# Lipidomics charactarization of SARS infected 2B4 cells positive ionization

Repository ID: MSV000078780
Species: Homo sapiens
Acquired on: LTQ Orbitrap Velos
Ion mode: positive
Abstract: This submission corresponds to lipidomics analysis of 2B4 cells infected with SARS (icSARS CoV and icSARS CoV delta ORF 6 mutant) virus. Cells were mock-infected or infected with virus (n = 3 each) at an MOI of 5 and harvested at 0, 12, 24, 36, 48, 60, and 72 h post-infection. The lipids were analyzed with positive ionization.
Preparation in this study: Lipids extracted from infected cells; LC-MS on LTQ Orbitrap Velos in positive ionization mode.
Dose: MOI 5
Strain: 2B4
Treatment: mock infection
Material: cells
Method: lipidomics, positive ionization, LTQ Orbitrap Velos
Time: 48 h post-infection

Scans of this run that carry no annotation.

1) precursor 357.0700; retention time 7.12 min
348.772 48
341.072 130
340.111 212
339.172 593
329.071 29
327.088 122
325.145 29
321.233 59
315.220 29
312.982 40
311.194 102
301.094 46
297.229 40
287.047 146
286.100 62
285.157 74
283.245 32
281.240 40
271.020 57
269.976 41
268.979 999
267.988 255
267.044 270
265.317 32
257.152 34
254.213 26
245.094 30
241.129 31

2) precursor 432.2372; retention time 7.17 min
423.895 54
422.930 55
415.926 31
415.172 999
414.127 525
402.249 155
397.255 95
396.361 28
391.010 41
388.225 51
374.257 41
372.177 26
344.049 181
343.098 37
341.992 33
339.121 52
322.892 231
321.914 92
320.861 389
319.842 27
318.972 70
318.205 55
313.223 32
280.137 31
265.141 37
210.930 40
208.952 26
119.085 36

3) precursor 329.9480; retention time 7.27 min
321.292 58
320.379 72
313.059 598
312.097 999
311.176 848
307.008 52
302.167 56
301.247 33
295.185 93
293.226 47
288.827 425
286.172 85
284.202 71
283.212 88
270.225 33
269.277 40
268.189 44
256.197 36
254.117 82
253.021 80
252.032 41
251.047 36
229.181 68
228.237 34
216.177 43
215.168 50
187.039 39
119.018 50

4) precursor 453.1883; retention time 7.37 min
444.958 107
443.906 75
436.857 747
436.097 383
435.263 999
434.312 117
418.290 58
417.322 74
412.298 46
410.082 45
409.301 59
407.217 137
393.216 83
381.212 40
378.152 64
359.924 122
358.983 59
340.103 44
339.030 884
334.977 52
321.159 91
319.019 82
316.952 86
315.087 46
244.232 46
227.183 88
226.208 62
210.228 179

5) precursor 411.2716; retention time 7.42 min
411.275 461
403.079 87
401.954 80
395.168 79
394.173 210
393.130 999
383.246 72
381.226 63
376.189 69
375.204 169
369.978 182
369.108 163
367.257 133
366.185 55
365.251 489
355.176 73
351.175 195
341.175 60
337.193 59
307.183 56
297.116 146
271.110 61
267.172 67
265.135 191
261.193 61
243.146 82
185.100 229
133.077 96

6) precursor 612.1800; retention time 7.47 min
603.974 34
600.877 112
595.988 131
595.341 182
594.556 447
593.564 51
588.926 28
584.345 33
581.702 40
579.240 97
578.315 25
577.327 112
576.156 71
570.976 88
568.642 35
559.437 28
519.047 31
499.164 51
498.040 159
373.186 40
371.074 41
357.066 999
356.064 390
355.058 465
283.075 56
282.105 57
281.099 50
221.079 78

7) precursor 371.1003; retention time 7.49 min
355.069 425
339.038 27
299.061 49
285.009 999
281.051 31
268.978 85
266.998 42
149.045 28
91.057 133

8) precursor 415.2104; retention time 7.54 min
398.144 28
397.108 173
295.068 265
279.106 40
277.061 57
247.147 31
227.090 29
133.001 65
126.963 69
119.030 999
91.045 33

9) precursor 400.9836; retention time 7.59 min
392.703 83
385.907 337
384.187 252
383.213 999
382.310 209
373.186 91
371.136 206
365.247 140
359.006 89
357.128 58
355.172 134
345.078 59
331.239 54
329.130 679
327.112 67
313.180 48
311.140 255
301.205 67
300.212 80
299.106 76
287.110 90
285.090 65
283.211 73
282.241 63
281.165 267
255.118 189
227.097 53
201.062 579

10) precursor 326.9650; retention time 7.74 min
311.069 25
310.109 38
309.141 999
308.215 73
299.266 23
297.089 62
295.099 28
291.175 52
285.329 34
283.187 29
281.139 248
280.186 25
271.269 67
269.220 105
267.217 74
257.170 78
256.210 68
255.075 35
253.199 75
251.036 504
239.149 45
233.231 67
221.104 67
213.117 29
187.167 30
177.124 41
174.980 46
133.068 57

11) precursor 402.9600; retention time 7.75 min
402.957 999
395.057 11
386.930 64
385.148 11
385.061 23
384.057 23
345.976 68
344.976 62
324.660 13
317.827 13
295.222 11
293.239 9
289.134 16
284.266 17
283.263 106
270.278 29
269.053 11
268.075 10
224.997 11
171.021 10

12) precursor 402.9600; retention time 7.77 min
387.940 248
386.957 130
386.084 534
385.175 999
384.169 337
375.190 82
373.231 59
371.236 51
367.158 124
366.268 55
361.979 47
360.085 56
359.307 92
357.190 93
356.317 68
347.248 65
343.153 119
333.181 66
327.129 53
326.074 75
308.960 181
305.240 53
289.079 166
284.324 71
283.262 304
273.233 46
270.245 51
202.067 43

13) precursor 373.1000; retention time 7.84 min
357.067 631
355.155 41
316.321 99
303.113 57
301.059 49
287.006 999
286.010 165
285.008 284
283.263 198
283.050 50
270.975 64
270.280 45
268.997 41
187.095 159
165.088 50
129.090 67
127.071 33
111.044 45
101.057 27
91.057 200

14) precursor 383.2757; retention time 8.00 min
365.174 34
337.163 53
313.124 490
291.129 22
269.118 999
247.110 106
209.035 258
165.019 276

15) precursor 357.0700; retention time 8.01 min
357.067 928
341.036 30
287.006 999
286.010 292
285.009 339
270.975 81
269.979 27
268.994 34
108.044 85
93.054 33
91.057 204

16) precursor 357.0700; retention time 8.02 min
341.028 97
340.133 88
339.170 548
338.265 48
329.184 30
327.035 50
321.230 64
315.957 27
315.134 48
313.012 42
311.334 64
301.169 28
297.230 50
287.066 143
286.060 55
285.059 41
283.265 32
270.959 40
270.030 30
268.972 999
267.966 282
266.997 301
263.095 20
243.094 21
227.277 22

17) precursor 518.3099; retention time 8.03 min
501.071 848
494.534 117
491.081 194
490.099 287
473.071 224
414.022 131
357.117 145
334.267 121
333.073 187
315.106 999
277.966 116
233.152 216
221.150 138
215.090 467
173.927 118
135.080 226
121.111 109
119.085 173
106.891 108

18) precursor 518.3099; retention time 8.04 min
509.512 478
507.171 84
502.114 107
501.197 999
500.201 800
496.010 110
490.280 56
488.359 174
483.302 200
482.471 74
477.901 350
476.873 202
475.542 53
474.248 101
472.190 100
462.365 74
461.318 109
459.280 53
458.537 76
455.276 138
445.239 66
442.214 700
431.222 294
424.263 70
422.409 52
418.207 57
413.302 52
404.207 76

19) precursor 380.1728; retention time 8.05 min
380.172 238
362.140 156
310.207 183
309.203 854
299.017 999
266.191 143
265.177 635
212.165 134
198.966 148
180.980 447
167.067 175
145.946 136
124.988 122
107.967 278

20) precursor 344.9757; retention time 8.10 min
328.962 103
328.134 200
327.141 999
326.115 179
317.229 31
314.990 42
313.233 51
310.262 23
309.232 76
303.280 30
301.071 28
299.170 62
289.192 46
288.248 67
285.131 73
283.228 25
281.182 23
271.200 26
267.189 20
242.078 72
240.966 155
233.127 26
213.066 53
185.227 26

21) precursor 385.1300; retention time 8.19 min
338.237 41
314.200 39
271.177 37
270.175 379
269.172 250
263.045 62
248.169 80
247.166 48
220.972 657
210.119 73
209.114 123
202.962 275
182.124 22
181.119 44
166.092 386
166.080 84
165.088 999

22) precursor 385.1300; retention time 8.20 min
367.203 55
314.169 63
313.199 23
303.013 999
270.164 118
269.156 62
220.956 111
210.051 23
209.076 28
166.024 21
165.054 32

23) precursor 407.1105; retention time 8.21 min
407.111 644
325.032 999
281.043 69
242.954 612
198.964 248

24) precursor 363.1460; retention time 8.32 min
354.253 32
346.143 81
345.085 999
335.268 62
333.270 40
331.318 30
329.056 39
328.060 32
326.990 308
321.121 34
319.215 47
317.194 92
307.683 29
307.065 807
303.210 43
301.216 31
293.175 113
281.082 41
275.088 25
269.076 52
265.227 26
257.233 30
250.962 47
249.135 48
247.085 244
195.149 30
149.143 46
99.077 57

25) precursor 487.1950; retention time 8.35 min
481.104 22
479.436 22
472.094 24
471.020 22
470.092 142
469.178 475
459.200 25
457.255 73
451.219 44
445.218 23
443.216 64
441.317 64
431.310 24
427.170 42
417.307 37
415.260 49
414.075 23
411.240 20
393.138 23
373.219 31
371.198 64
367.153 44
351.130 21
303.324 47
261.162 22
251.072 72
243.105 22
119.015 999

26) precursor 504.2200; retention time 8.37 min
495.852 64
494.983 27
487.224 999
486.284 189
485.496 29
469.238 137
462.839 29
460.316 36
448.186 31
431.220 86
422.025 44
413.264 25
385.149 76

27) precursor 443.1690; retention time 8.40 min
434.827 29
434.160 22
426.215 123
425.192 999
424.450 39
420.105 21
413.249 140
407.232 35
402.013 125
401.273 31
397.117 28
387.207 30
383.289 33
349.072 59
309.172 47
293.099 143
279.122 169
158.943 115
133.022 162
119.060 211

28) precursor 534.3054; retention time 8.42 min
526.178 177
525.337 250
524.599 66
522.227 91
518.085 48
517.226 999
516.354 906
515.517 122
506.198 47
504.264 59
499.207 292
498.262 51
492.832 176
492.128 75
490.210 80
489.352 138
488.218 59
481.167 74
478.183 61
475.166 60
474.241 61
461.119 57
452.103 43
447.234 108
436.099 72
431.240 48
415.120 51
393.070 45

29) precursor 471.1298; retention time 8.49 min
462.310 62
461.340 49
454.189 344
453.180 999
452.281 116
450.863 41
443.191 57
441.176 483
436.248 59
435.267 80
426.943 51
425.224 116
415.231 79
413.012 74
411.211 140
409.200 42
401.240 197
381.242 110
377.185 36
371.176 209
359.211 43
357.044 65
356.291 39
355.193 41
251.276 38
233.181 51
221.167 68
119.026 181

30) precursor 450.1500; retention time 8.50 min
450.154 139
394.088 999
393.085 315
338.026 473
337.023 420
261.996 41
260.992 213
120.089 30
119.085 29

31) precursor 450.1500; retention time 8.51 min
433.172 162
432.245 43
395.083 48
394.074 999
393.067 347

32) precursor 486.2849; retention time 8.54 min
477.832 194
477.122 112
469.186 984
468.181 999
463.759 49
458.300 48
457.292 73
456.481 76
451.270 183
450.269 97
444.890 66
442.153 129
441.346 57
440.335 54
429.409 59
416.246 62
415.382 51
413.163 96
412.314 61
410.213 69
404.046 110
399.123 93
397.349 102
393.124 59
384.667 59
372.330 189
371.457 63
353.165 62

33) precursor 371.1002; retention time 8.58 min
355.069 408
353.213 49
352.212 30
339.037 32
299.061 55
285.009 999
281.049 31
268.978 88
266.998 41
233.149 20
149.044 30
116.070 63
91.057 156

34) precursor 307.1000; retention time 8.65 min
307.096 999
251.047 33
237.109 19
233.151 17
213.054 272
121.028 530
120.044 27

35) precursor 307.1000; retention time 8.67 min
290.218 132
289.144 999
279.145 217
277.771 40
275.176 34
271.174 171
269.159 36
265.018 140
263.137 266
261.166 194
251.066 534
247.141 114
243.273 63
237.161 245
235.091 60
233.045 225
229.085 36
225.208 71
221.138 59
213.229 66
207.072 84
205.101 74
201.078 59
197.202 38
163.181 54
137.102 41
121.025 114
109.147 36

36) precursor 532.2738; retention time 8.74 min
523.047 28
515.262 999
514.329 166
513.424 29
504.228 47
502.365 28
497.249 899
496.452 22
471.332 55
459.160 95
453.214 89
441.173 192
415.232 30
413.168 60
411.060 37
397.184 28
303.189 28

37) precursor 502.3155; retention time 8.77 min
494.010 84
493.057 150
486.149 36
485.257 999
484.224 610
480.997 35
474.272 32
472.237 209
470.448 45
467.319 176
466.535 41
461.087 49
460.228 30
459.313 65
458.276 49
456.152 85
446.233 55
442.200 124
441.149 35
431.136 30
429.227 120
426.230 46
425.400 31
417.978 34
415.216 99
361.239 255
309.137 39
119.069 59

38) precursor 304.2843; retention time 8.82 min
287.120 616
286.199 999
285.239 43
277.109 42
276.173 41
269.131 137
268.147 140
261.249 61
260.277 39
259.160 117
258.151 77
256.270 168
248.128 71
241.209 95
234.104 678
233.104 696
232.080 33
231.082 58
221.095 50
215.058 30
211.115 53
207.141 29
205.116 30
204.069 31
185.149 97
122.045 249
106.059 27
86.120 32

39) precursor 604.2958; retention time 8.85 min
595.942 20
587.257 596
586.304 157
570.360 23
569.257 999
568.639 39
561.271 27
543.346 62
531.135 154
525.253 74
513.169 575
497.270 21
493.294 25
487.203 46
485.174 108
469.297 69
467.155 51
375.116 39
319.304 24
291.060 21
265.194 52

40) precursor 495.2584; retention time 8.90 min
486.574 29
478.148 88
477.253 985
476.560 61
471.938 22
465.375 32
460.268 25
459.147 25
453.818 60
449.156 31
439.133 62
396.113 23
395.227 999
377.220 65
347.230 71
327.165 76
295.222 20
277.115 53
270.977 52
221.043 285
219.053 56
203.129 21
201.013 25

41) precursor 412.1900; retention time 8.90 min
394.082 29
365.229 41
318.120 21
317.116 24
307.187 35
263.162 26
245.150 101
227.083 999
211.075 20
209.117 320
135.080 131
134.068 108
133.065 254
111.044 37

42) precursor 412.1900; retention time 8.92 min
395.163 999
394.358 112
227.756 23
227.033 616
209.091 166

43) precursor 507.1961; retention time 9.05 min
498.108 33
490.177 999
489.234 250
479.217 21
477.320 51
472.214 105
471.304 48
461.308 32
451.161 58
447.244 45
445.306 34
427.172 515

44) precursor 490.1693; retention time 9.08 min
481.784 67
481.102 123
473.879 151
473.202 584
472.225 999
471.385 77
460.282 110
455.250 197
454.369 84
447.275 70
445.307 83
444.140 502
434.291 140
431.329 192
430.376 73
427.205 210
426.272 109
414.201 78
413.183 205
396.117 257
340.133 165
295.127 58
281.138 93
279.115 103
216.090 58
149.019 85
133.079 126
119.016 470

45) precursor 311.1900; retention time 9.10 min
294.236 37
293.120 999
283.198 31
281.122 24
279.155 82
275.147 56
269.068 22
265.149 122
255.059 160
251.191 33
241.169 20
237.085 37
209.060 41
165.105 23
147.020 50
129.019 27

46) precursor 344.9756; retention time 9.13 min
329.060 127
328.146 110
327.146 999
326.198 146
317.181 48
315.107 62
313.193 62
310.227 36
309.163 111
307.291 47
303.206 42
299.097 107
298.175 35
289.086 163
288.221 29
287.177 31
285.007 56
275.172 27
273.147 43
272.086 49
271.054 44
241.191 42
239.128 44
233.106 28
231.237 27
229.148 27
202.096 140
201.073 290

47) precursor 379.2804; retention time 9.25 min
362.126 81
361.135 220
351.190 34
349.206 87
343.202 36
333.190 137
323.100 38
309.154 548
303.176 141
265.125 999
233.102 41
227.036 20

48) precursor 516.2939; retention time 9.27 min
507.429 152
499.944 112
499.215 999
498.318 742
488.240 57
486.222 111
484.250 42
481.183 291
480.233 70
474.994 39
473.201 103
470.289 138
463.292 45
460.261 678
459.277 297
456.189 77
454.174 40
453.255 60
440.243 52
429.191 97
423.253 41
411.377 61
405.136 75
404.260 46
402.263 50
375.279 66
373.161 45
191.021 43

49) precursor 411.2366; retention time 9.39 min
394.183 184
393.199 823
383.235 65
375.194 66
367.168 46
365.209 85
363.262 60
355.172 471
337.210 84
318.030 59
317.076 999
305.102 224
293.138 508
277.145 275
267.123 98
265.102 229
261.097 161
243.074 546
237.090 369
215.079 72
211.059 177
210.132 183
202.158 49
197.193 46
196.109 71
133.005 706
119.018 55
111.072 94

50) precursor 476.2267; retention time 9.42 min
459.882 44
459.191 999
458.281 240
457.371 26
441.250 91
431.268 35
430.198 66
420.193 212
419.179 45
412.175 29
400.219 22
399.153 74
382.169 175
364.167 23
339.053 65
324.132 45
311.154 25
282.156 26
281.122 45
279.058 27
267.146 29
265.069 81
253.002 46
249.087 28
238.079 119
135.033 98
132.995 28
119.023 198

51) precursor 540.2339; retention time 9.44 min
531.422 76
530.419 31
529.033 42
528.121 22
523.919 40
523.171 672
522.087 999
512.296 24
507.124 36
505.206 241
504.172 57
497.177 43
496.175 42
494.249 48
484.348 34
480.189 38
450.244 30
439.201 32
434.161 39
421.292 24
335.169 21
270.322 24
227.111 26
